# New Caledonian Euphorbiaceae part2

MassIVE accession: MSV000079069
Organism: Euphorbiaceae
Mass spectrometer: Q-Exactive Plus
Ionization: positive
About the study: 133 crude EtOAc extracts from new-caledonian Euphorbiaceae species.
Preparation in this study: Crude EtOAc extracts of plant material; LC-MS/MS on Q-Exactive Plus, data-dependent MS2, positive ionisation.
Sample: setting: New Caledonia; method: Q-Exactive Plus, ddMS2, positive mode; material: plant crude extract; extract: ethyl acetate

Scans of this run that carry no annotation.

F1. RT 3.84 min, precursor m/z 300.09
strong (>30%): 300.0920
medium (5-30%): 221.7994 236.9198

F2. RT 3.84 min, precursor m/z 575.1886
strong (>30%): 299.0886
medium (5-30%): 300.0922
weak (<5%): 63.0653 330.0780

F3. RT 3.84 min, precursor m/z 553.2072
strong (>30%): 135.0442 161.0596
medium (5-30%): 131.0491 227.0695 259.0964
weak (<5%): 105.1042 121.1102 136.0472 148.0108 231.1014 481.7667

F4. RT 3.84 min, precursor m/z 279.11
strong (>30%): 131.0494 132.0527 135.0443 136.0476 161.0598 162.0632
medium (5-30%): 109.0652 110.0685 137.0496 163.0655 200.0789 228.0737
weak (<5%): 138.0630 170.0683

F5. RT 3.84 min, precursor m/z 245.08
strong (>30%): 143.0493 169.0650 199.0756 227.0705
medium (5-30%): 141.0700 143.0858 171.0807 173.0599 185.0599 187.0755 197.0600 200.0794 217.0499 245.0811

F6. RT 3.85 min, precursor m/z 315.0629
strong (>30%): 63.8084 153.0183
medium (5-30%): 51.5100 52.3777 63.8105 103.4923 191.0711
weak (<5%): 65.0520

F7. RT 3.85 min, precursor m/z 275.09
strong (>30%): 135.0441 159.0441
medium (5-30%): 131.0492 136.0510 161.0597
weak (<5%): 160.0472 173.0601 225.0542 243.0651 275.0910

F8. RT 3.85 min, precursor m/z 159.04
strong (>30%): 55.9351 103.0546 106.9923 125.0027 128.9509 135.9454
medium (5-30%): 78.9976 90.9481 97.0080 107.9507 117.9350 117.9597 131.0493 146.9612

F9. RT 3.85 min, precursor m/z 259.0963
strong (>30%): 135.0441 161.0597 259.0963
medium (5-30%): 109.0650 137.0598 169.0647 171.0804 185.0596 199.0754 203.0702 211.0752 215.0701 227.0701 241.0860

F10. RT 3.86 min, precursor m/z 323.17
strong (>30%): 135.0442 161.0597
medium (5-30%): 109.0654 131.0494 136.0476 162.0629 199.0748 227.0703 245.0810 277.1080
weak (<5%): 137.0601 217.0504 231.1014 259.0963

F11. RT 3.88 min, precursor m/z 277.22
strong (>30%): 131.0493 135.0441 161.0597
medium (5-30%): 109.0650 136.0474
weak (<5%): 103.0546 111.0810 137.0597 162.0631 169.0649 173.0596 199.0752 227.0702

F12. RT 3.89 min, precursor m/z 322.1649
strong (>30%): 135.0440 161.0594
medium (5-30%): 93.0700 131.0494 227.0701
weak (<5%): 50.9260 79.0611 96.9353 105.0695 109.1013 133.1012 155.0701 207.0295 254.9249

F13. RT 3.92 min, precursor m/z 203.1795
strong (>30%): 95.0859 105.0701 107.0858 109.1014 119.0857 133.1012 147.1167 203.1793
medium (5-30%): 81.0704 84.9602 93.0703 121.1013 161.1324 175.1482

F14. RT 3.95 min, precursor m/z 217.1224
strong (>30%): 121.0651 185.0962 217.1225
medium (5-30%): 59.0499 109.0652 122.0684 135.0442 145.0649 153.0700 157.0111 159.0806 170.0728 189.0911
weak (<5%): 186.1000

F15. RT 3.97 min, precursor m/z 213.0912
strong (>30%): 153.0700 181.0648 185.0963 213.0911
medium (5-30%): 55.0186 141.0005 154.0733 170.0728 171.0805 182.0708 195.0806 198.0677
weak (<5%): 152.0620 167.0857

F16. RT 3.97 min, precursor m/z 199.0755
strong (>30%): 153.0697 181.0645 199.0752
medium (5-30%): 68.9977 129.0699 131.0492 143.0854 154.0732 155.0854 157.0646 171.0802 182.0679
weak (<5%): 128.0621 152.0616

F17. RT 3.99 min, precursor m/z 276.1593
strong (>30%): 131.0492 135.0441 161.0596
medium (5-30%): 67.0549 81.0704 91.0546 105.0700 107.0856 109.0651 115.0544 119.0857 133.1014 135.1171 185.0963

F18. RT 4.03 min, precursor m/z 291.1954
strong (>30%): 55.0550 67.0550 79.0548 81.0704 93.0704 105.0704 107.0859 109.0651 117.0702 119.0858 131.0857 135.0806 145.1013 147.0806

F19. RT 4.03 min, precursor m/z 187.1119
strong (>30%): 91.0548 155.0858 187.1121
medium (5-30%): 109.0653 115.0546 121.0651 129.0702 153.0701 156.0890 159.0807
weak (<5%): 59.0500 92.0582 154.0783

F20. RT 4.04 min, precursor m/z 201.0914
strong (>30%): 155.0858 183.0808
medium (5-30%): 117.0704 129.0702 141.0701 142.0785 145.0651 156.0891 157.0651 159.0808 165.0701 173.0963 201.0913
weak (<5%): 157.1015

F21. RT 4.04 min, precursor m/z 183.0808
strong (>30%): 155.0856 183.0806
medium (5-30%): 55.0186 91.0547 141.0699 153.0699 154.0781 156.0890 165.0700
weak (<5%): 113.9640 115.0546 129.0702 155.9747

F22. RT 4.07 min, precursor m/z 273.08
strong (>30%): 175.0390 187.0755 211.0390 215.0702 245.0807
medium (5-30%): 145.0285 183.0440 184.0522 185.0598 213.0545 214.0616 223.0388 227.0705 241.0494

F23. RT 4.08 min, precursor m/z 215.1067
strong (>30%): 91.0546 117.0701 155.0855 215.1066
medium (5-30%): 95.0496 105.0340 111.0443 141.0005 141.0699 165.0701 173.0963 183.0804 187.0753 187.1113

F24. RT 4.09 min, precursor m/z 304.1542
strong (>30%): 161.0598 231.1015 259.0964
medium (5-30%): 81.0702 133.1014 199.0763 216.0786 227.0686
weak (<5%): 50.0630 85.0056 95.0497 138.1018 209.0597 282.2971

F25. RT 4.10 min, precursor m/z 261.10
strong (>30%): 161.0597 162.0630 200.0787 217.0815 232.1049
medium (5-30%): 163.0655 172.0838 199.0721 204.1100 210.0630 214.0944 228.0734 233.1074 261.1025

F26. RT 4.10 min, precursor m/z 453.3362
strong (>30%): 107.0859 109.1015 135.1169 161.1326 175.1481
medium (5-30%): 81.0704 93.0703 95.0860 119.0858 121.1013 133.1012 147.1170 173.1324 189.1637

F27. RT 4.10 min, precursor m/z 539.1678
strong (>30%): 281.0782
medium (5-30%): 71.9193 114.0914 132.0402 268.7827 370.1520 435.6790 472.3865 535.2429

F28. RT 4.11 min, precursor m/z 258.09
strong (>30%): 161.0595 199.0752 216.0778 231.1012
medium (5-30%): 123.0441 135.0440 171.0802 184.0517 185.0594 198.0674 203.1064 209.0594 213.0908 227.0700

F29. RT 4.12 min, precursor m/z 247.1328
strong (>30%): 153.0546 247.1327
medium (5-30%): 95.0859 109.1015 139.0390 159.1168 173.1324 183.1168 187.1116 189.0909 201.1273 211.1116 219.1378 229.1222

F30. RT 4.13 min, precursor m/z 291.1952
strong (>30%): 67.0548 81.0703 95.0858 109.1014 119.0855 147.0807 291.1948
medium (5-30%): 79.0546 91.0544 93.0702 97.1016 107.0858 123.0804 145.1012
